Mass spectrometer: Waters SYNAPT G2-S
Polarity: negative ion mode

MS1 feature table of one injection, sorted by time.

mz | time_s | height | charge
450.1613 | 481 | 4.7e2 | -
322.2163 | 481 | 4.6e2 | -
162.9835 | 482 | 8.1e2 | -
485.1369 | 482 | 6.4e2 | -
191.9353 | 482 | 5.2e2 | -
196.0621 | 482 | 4.7e2 | -
363.1838 | 482 | 3.0e2 | -
295.1949 | 482 | 2.6e2 | -
391.2159 | 483 | 8.7e2 | -
310.2131 | 483 | 8.2e2 | -
256.9563 | 483 | 7.8e2 | -
502.1028 | 483 | 7.4e2 | -
320.8892 | 483 | 6.2e2 | -
211.1354 | 483 | 5.7e2 | -
277.1848 | 483 | 4.8e2 | -
210.9516 | 483 | 4.7e2 | -
237.9303 | 483 | 4.3e2 | -
354.2057 | 483 | 2.9e2 | -
435.1701 | 484 | 6.0e2 | -
474.1267 | 484 | 4.7e2 | -
461.2212 | 484 | 4.4e2 | -
354.2405 | 485 | 8.6e2 | -
478.1451 | 485 | 6.6e2 | -
403.2100 | 485 | 5.8e2 | -
391.2209 | 485 | 5.4e2 | -
377.2000 | 485 | 4.9e2 | -
538.1572 | 485 | 4.7e2 | -
134.9882 | 485 | 4.0e2 | -
375.1870 | 485 | 3.8e2 | -
409.1461 | 485 | 3.5e2 | -
703.4566 | 486 | 8.4e2 | -
331.2522 | 486 | 8.0e2 | -
685.4406 | 486 | 7.6e2 | 1
453.1653 | 486 | 7.4e2 | -
365.8882 | 486 | 5.7e2 | -
357.2098 | 486 | 5.2e2 | -
338.8616 | 486 | 4.1e2 | -
462.1532 | 486 | 4.1e2 | -
528.1197 | 486 | 3.9e2 | -
486.1414 | 486 | 3.5e2 | -
114.9342 | 486 | 3.3e2 | -
707.4224 | 488 | 7.4e2 | 1
236.9309 | 488 | 6.2e2 | -
499.1512 | 488 | 5.6e2 | -
488.1285 | 488 | 5.5e2 | -
459.1029 | 488 | 5.1e2 | -
369.1865 | 488 | 4.7e2 | -
445.2276 | 488 | 3.9e2 | -
389.2139 | 488 | 3.8e2 | -
275.0930 | 488 | 3.5e2 | -
421.2299 | 488 | 2.9e2 | -
397.2271 | 489 | 6.6e2 | -
329.1997 | 489 | 5.7e2 | -
425.1299 | 489 | 3.8e2 | -
667.3707 | 489 | 3.6e2 | -
409.1521 | 489 | 3.2e2 | -
447.1454 | 489 | 2.1e2 | -
411.2121 | 490 | 6.6e2 | -
574.1246 | 490 | 6.4e2 | -
367.2352 | 490 | 5.1e2 | -
309.8588 | 490 | 4.9e2 | -
487.1299 | 490 | 4.7e2 | -
365.1454 | 490 | 4.4e2 | -
418.1858 | 490 | 4.1e2 | -
359.2268 | 490 | 3.8e2 | -
449.1299 | 490 | 3.7e2 | -
152.9796 | 490 | 3.4e2 | -
192.9305 | 490 | 3.4e2 | -
460.1505 | 490 | 3.1e2 | -
453.1242 | 490 | 3.0e2 | -
437.1536 | 490 | 2.9e2 | -
421.2146 | 490 | 2.7e2 | -
308.1641 | 491 | 5.1e2 | -
483.1496 | 491 | 4.6e2 | -
475.2013 | 491 | 3.9e2 | -
498.1585 | 491 | 3.7e2 | -
195.9136 | 491 | 3.7e2 | -
454.1073 | 491 | 3.6e2 | -
477.0948 | 491 | 3.4e2 | -
309.8625 | 491 | 2.7e2 | -
391.1708 | 492 | 6.2e2 | -
225.8992 | 492 | 5.6e2 | -
381.2476 | 492 | 5.5e2 | -
417.2282 | 492 | 3.5e2 | -
475.1079 | 492 | 3.3e2 | -
431.1470 | 492 | 3.1e2 | -
241.1465 | 493 | 8.1e2 | -
375.2216 | 493 | 7.7e2 | -
459.2126 | 493 | 6.2e2 | -
335.1897 | 493 | 5.8e2 | -
191.9368 | 493 | 5.6e2 | -
450.1379 | 493 | 4.6e2 | -
515.1156 | 493 | 4.5e2 | -
322.2193 | 493 | 3.3e2 | -
236.1072 | 494 | 8.2e2 | -
257.1789 | 494 | 5.6e2 | -
470.1269 | 494 | 5.4e2 | -
531.1593 | 494 | 5.1e2 | -
328.1929 | 494 | 4.8e2 | -
522.1573 | 495 | 7.8e2 | -
339.2567 | 495 | 7.2e2 | -
474.1407 | 495 | 5.4e2 | -
380.1627 | 495 | 4.8e2 | -
502.1297 | 495 | 4.7e2 | -
287.2249 | 495 | 4.4e2 | -
476.1472 | 495 | 4.3e2 | -
436.1575 | 495 | 4.2e2 | -
197.1557 | 495 | 4.1e2 | -
540.1693 | 495 | 3.9e2 | -
485.1316 | 495 | 3.7e2 | -
295.1415 | 495 | 3.2e2 | -
485.1605 | 495 | 3.1e2 | -
154.9744 | 495 | 2.7e2 | -
452.1101 | 496 | 5.7e2 | -
377.2363 | 496 | 4.8e2 | -
549.1327 | 496 | 4.7e2 | -
493.1494 | 496 | 4.1e2 | -
189.9581 | 496 | 3.2e2 | -
341.2106 | 497 | 8.6e2 | -
231.9333 | 497 | 8.1e2 | -
441.1311 | 497 | 7.7e2 | -
347.2003 | 497 | 7.0e2 | -
256.9578 | 497 | 5.6e2 | -
475.2035 | 497 | 4.6e2 | -
391.1656 | 497 | 4.4e2 | -
626.1084 | 497 | 4.0e2 | -
609.1057 | 497 | 2.9e2 | -
471.1162 | 498 | 8.6e2 | -
482.1472 | 498 | 7.2e2 | -
103.9202 | 498 | 5.9e2 | -
354.2068 | 498 | 5.8e2 | -
299.1892 | 498 | 5.5e2 | -
812.3554 | 498 | 4.9e2 | -
760.3943 | 498 | 4.5e2 | -
336.8628 | 498 | 3.4e2 | -
667.3714 | 498 | 3.4e2 | -
485.1423 | 499 | 6.5e2 | -
689.4081 | 499 | 6.4e2 | -
477.1474 | 499 | 4.7e2 | -
468.1901 | 499 | 4.3e2 | -
645.3900 | 499 | 3.5e2 | -
689.4190 | 500 | 6.7e2 | -
239.0691 | 500 | 6.5e2 | -
391.2175 | 500 | 4.6e2 | -
340.8622 | 500 | 4.4e2 | -
283.1949 | 500 | 4.3e2 | -
359.2242 | 500 | 4.0e2 | -
329.1791 | 500 | 3.4e2 | -
453.1547 | 501 | 9.1e2 | -
411.2109 | 501 | 6.2e2 | -
322.2136 | 501 | 5.5e2 | -
522.1459 | 501 | 4.4e2 | -
439.2782 | 501 | 4.3e2 | -
383.2465 | 501 | 3.7e2 | -
441.2565 | 501 | 3.5e2 | -
548.1344 | 501 | 2.5e2 | -
488.1199 | 502 | 4.5e2 | -
420.8440 | 502 | 4.2e2 | -
400.1508 | 502 | 4.2e2 | -
337.1721 | 502 | 4.1e2 | -
435.1689 | 502 | 3.5e2 | -
223.1352 | 502 | 3.1e2 | -
145.9427 | 502 | 2.4e2 | -
495.1758 | 503 | 4.7e2 | -
240.9125 | 503 | 4.1e2 | -
355.1625 | 503 | 3.9e2 | -
428.1864 | 503 | 3.4e2 | -
242.9453 | 503 | 3.2e2 | -
499.1494 | 503 | 2.6e2 | -
323.1905 | 504 | 8.4e2 | -
267.1602 | 504 | 8.3e2 | -
243.1984 | 504 | 8.1e2 | -
261.8533 | 504 | 7.9e2 | -
452.1477 | 504 | 7.8e2 | -
314.2439 | 504 | 5.2e2 | -
310.1805 | 504 | 3.0e2 | -
530.1281 | 504 | 2.4e2 | -
365.1986 | 505 | 6.4e2 | -
381.2468 | 505 | 5.4e2 | -
174.8640 | 505 | 2.5e2 | -
395.1846 | 506 | 6.4e2 | -
327.1661 | 506 | 6.0e2 | -
435.1759 | 506 | 5.4e2 | -
195.1399 | 506 | 5.4e2 | -
459.2054 | 506 | 4.3e2 | -
356.2122 | 506 | 3.2e2 | -
459.1599 | 506 | 2.3e2 | -
144.9236 | 508 | 8.8e2 | -
239.1312 | 508 | 5.7e2 | -
411.1970 | 508 | 3.2e2 | -
810.6239 | 508 | 2.7e2 | -
457.1028 | 509 | 7.9e2 | -
457.1558 | 509 | 7.8e2 | -
413.1559 | 509 | 5.7e2 | -
411.2090 | 509 | 5.4e2 | -
365.0774 | 509 | 4.9e2 | -
423.1818 | 509 | 3.7e2 | -
497.1736 | 509 | 3.7e2 | -
304.9163 | 509 | 3.5e2 | -
324.1758 | 509 | 3.3e2 | -
469.1220 | 509 | 2.2e2 | -
322.2166 | 510 | 8.9e2 | -
474.1182 | 510 | 4.0e2 | -
377.2052 | 510 | 3.9e2 | -
447.1485 | 510 | 3.7e2 | -
309.1943 | 510 | 3.5e2 | -
217.8644 | 510 | 3.4e2 | -
411.1514 | 511 | 9.3e2 | 1
411.1815 | 511 | 6.1e2 | -
425.2629 | 511 | 5.6e2 | -
454.1531 | 511 | 4.0e2 | -
516.1251 | 511 | 3.2e2 | -
210.9508 | 511 | 2.8e2 | -
397.2626 | 511 | 2.4e2 | -
204.9959 | 511 | 1.9e2 | -
683.4331 | 512 | 8.4e2 | -
271.1937 | 512 | 7.4e2 | -
421.2342 | 512 | 5.6e2 | -
341.0067 | 512 | 3.9e2 | -
305.1799 | 512 | 3.1e2 | -
158.9795 | 512 | 2.9e2 | -
184.0164 | 512 | 2.8e2 | -
439.2729 | 512 | 2.7e2 | -
171.9479 | 513 | 8.2e2 | -
380.2183 | 513 | 7.0e2 | -
342.2021 | 513 | 5.7e2 | -
325.1510 | 513 | 5.3e2 | -
431.1846 | 513 | 4.7e2 | -
308.1641 | 513 | 3.5e2 | -
947.5372 | 513 | 3.4e2 | -
423.2776 | 513 | 3.4e2 | -
530.1375 | 513 | 3.3e2 | -
468.1843 | 514 | 4.7e2 | -
345.1865 | 514 | 4.3e2 | -
450.1397 | 514 | 3.4e2 | -
473.2895 | 514 | 3.2e2 | -
368.2199 | 514 | 3.2e2 | -
235.1045 | 514 | 3.1e2 | -
437.1350 | 514 | 2.0e2 | -
471.1209 | 515 | 8.4e2 | -
362.8801 | 515 | 4.9e2 | -
445.0892 | 515 | 4.8e2 | -
295.1607 | 515 | 4.6e2 | -
96.9604 | 515 | 3.8e2 | -
488.0860 | 515 | 3.8e2 | -
461.1030 | 515 | 3.3e2 | -
189.9577 | 515 | 3.1e2 | -
397.2444 | 515 | 3.0e2 | -
187.0988 | 515 | 2.9e2 | -
488.1357 | 515 | 2.8e2 | -
295.1940 | 516 | 5.7e2 | -
395.1871 | 516 | 5.3e2 | -
294.2181 | 516 | 3.4e2 | -
379.1820 | 516 | 3.1e2 | -
411.1707 | 516 | 2.3e2 | -
754.3490 | 516 | 2.3e2 | -
336.2293 | 517 | 8.7e2 | -
285.2084 | 517 | 5.9e2 | -
382.1898 | 517 | 5.3e2 | -
723.4182 | 517 | 3.9e2 | -
437.1812 | 517 | 3.4e2 | -
834.6374 | 517 | 3.4e2 | -
433.1371 | 517 | 3.0e2 | -
300.1594 | 517 | 2.5e2 | -
1001.2660 | 518 | 6.1e2 | -
363.2244 | 518 | 6.0e2 | -
497.1448 | 518 | 4.4e2 | -
480.1538 | 518 | 3.5e2 | -
463.1732 | 518 | 3.1e2 | -
586.3204 | 519 | 9.0e2 | -
382.1809 | 519 | 7.5e2 | -
257.2139 | 519 | 5.7e2 | -
130.9668 | 519 | 4.5e2 | -
790.6234 | 519 | 4.4e2 | -
451.0920 | 519 | 3.0e2 | -
465.3245 | 519 | 2.5e2 | -
497.1728 | 519 | 2.5e2 | -
362.0708 | 520 | 5.3e2 | -
403.2097 | 520 | 3.3e2 | -
173.8726 | 520 | 2.4e2 | -
681.3942 | 521 | 7.0e2 | -
350.2087 | 521 | 5.9e2 | -
439.2828 | 521 | 5.2e2 | -
409.2742 | 521 | 4.4e2 | -
417.1918 | 521 | 3.0e2 | -
467.1931 | 521 | 2.8e2 | -
585.3355 | 522 | 9.2e2 | 1
487.1386 | 522 | 6.0e2 | -
457.1061 | 522 | 5.8e2 | -
359.2273 | 522 | 4.9e2 | -
365.2022 | 522 | 4.7e2 | -
421.2271 | 522 | 4.3e2 | -
395.1341 | 522 | 3.4e2 | -
383.1886 | 522 | 3.3e2 | -
242.9454 | 522 | 3.2e2 | -
453.3006 | 522 | 3.1e2 | -
475.1795 | 522 | 2.7e2 | -
382.2368 | 523 | 4.4e2 | -
499.1587 | 523 | 4.2e2 | -
347.2017 | 523 | 3.8e2 | -
395.2122 | 523 | 3.6e2 | -
443.0879 | 523 | 3.5e2 | -
410.1408 | 523 | 3.4e2 | -
230.9572 | 523 | 2.8e2 | -
405.2333 | 523 | 2.5e2 | -
157.9317 | 525 | 4.0e2 | -
362.8775 | 525 | 3.1e2 | -
100.9265 | 525 | 3.0e2 | -
1002.2659 | 525 | 2.9e2 | -
158.9798 | 525 | 2.9e2 | -
277.1864 | 526 | 8.4e2 | -
469.2895 | 526 | 5.5e2 | -
473.1268 | 526 | 5.3e2 | -
479.1242 | 526 | 4.9e2 | -
500.1437 | 526 | 4.0e2 | -
681.4050 | 526 | 3.4e2 | -
280.1693 | 526 | 3.1e2 | -
434.1463 | 527 | 6.3e2 | -
398.2335 | 527 | 5.2e2 | -
431.1792 | 527 | 4.7e2 | -
834.6325 | 527 | 4.5e2 | -
452.1529 | 527 | 4.4e2 | -
378.2030 | 527 | 4.3e2 | -
307.8556 | 527 | 4.1e2 | -
412.0968 | 527 | 3.9e2 | -
468.1892 | 527 | 3.7e2 | -
355.1616 | 527 | 3.7e2 | -
411.2432 | 527 | 3.6e2 | -
409.1885 | 527 | 3.1e2 | -
143.9526 | 527 | 2.8e2 | -
477.3261 | 527 | 2.5e2 | -
481.1873 | 527 | 2.3e2 | -
457.1432 | 528 | 6.2e2 | -
160.9364 | 528 | 6.2e2 | -
379.2201 | 528 | 5.4e2 | -
233.1566 | 528 | 4.7e2 | -
330.9534 | 528 | 4.3e2 | -
445.0885 | 528 | 4.0e2 | -
297.2477 | 528 | 2.7e2 | -
353.1834 | 528 | 2.4e2 | -
500.1395 | 529 | 7.0e2 | -
530.1324 | 529 | 5.1e2 | -
279.1975 | 529 | 3.7e2 | -
320.8875 | 529 | 3.4e2 | -
468.9780 | 529 | 3.3e2 | -
215.1658 | 529 | 2.9e2 | -
310.1588 | 529 | 2.7e2 | -
517.1241 | 529 | 2.7e2 | -
410.1581 | 529 | 2.6e2 | -
396.2562 | 530 | 8.2e2 | -
450.2672 | 530 | 7.4e2 | -
421.2760 | 530 | 5.8e2 | -
677.4204 | 530 | 3.9e2 | -
743.5637 | 530 | 3.7e2 | -
313.0806 | 530 | 3.3e2 | -
447.1474 | 530 | 2.6e2 | -
323.1907 | 531 | 8.9e2 | -
703.4446 | 531 | 5.5e2 | -
197.0288 | 531 | 5.2e2 | -
165.0416 | 531 | 4.9e2 | -
488.1256 | 531 | 4.5e2 | -
281.2165 | 531 | 4.5e2 | -
538.3230 | 531 | 4.4e2 | -
300.1552 | 531 | 3.6e2 | -
487.1455 | 531 | 3.6e2 | -
305.1793 | 531 | 3.5e2 | -
255.1979 | 531 | 3.4e2 | -
136.8936 | 531 | 3.2e2 | -
366.1457 | 531 | 3.2e2 | -
445.1891 | 531 | 3.0e2 | -
485.1350 | 532 | 6.1e2 | -
409.1359 | 532 | 5.2e2 | -
439.1713 | 532 | 4.7e2 | -
657.4659 | 532 | 3.9e2 | -
458.0062 | 532 | 3.5e2 | -
187.0986 | 532 | 3.1e2 | -
665.4085 | 532 | 3.0e2 | -
375.1843 | 532 | 2.9e2 | -
461.1713 | 532 | 2.6e2 | -
216.8540 | 533 | 5.9e2 | -
192.9306 | 533 | 4.5e2 | -
295.1401 | 533 | 4.4e2 | -
200.8591 | 533 | 4.1e2 | -
338.2451 | 533 | 3.9e2 | -
459.1020 | 533 | 3.4e2 | -
439.1385 | 534 | 6.8e2 | -
271.0667 | 534 | 5.6e2 | -
200.8609 | 534 | 4.7e2 | -
283.2662 | 534 | 3.9e2 | -
322.8888 | 534 | 3.8e2 | -
499.1563 | 534 | 3.4e2 | -
539.1090 | 534 | 3.3e2 | -
506.9917 | 534 | 2.6e2 | -
684.4291 | 535 | 7.9e2 | -
777.5121 | 535 | 7.4e2 | -
665.4148 | 535 | 6.7e2 | -
395.2687 | 535 | 5.7e2 | -
339.1664 | 535 | 4.7e2 | -
281.2137 | 535 | 4.3e2 | -
673.3651 | 535 | 4.0e2 | -
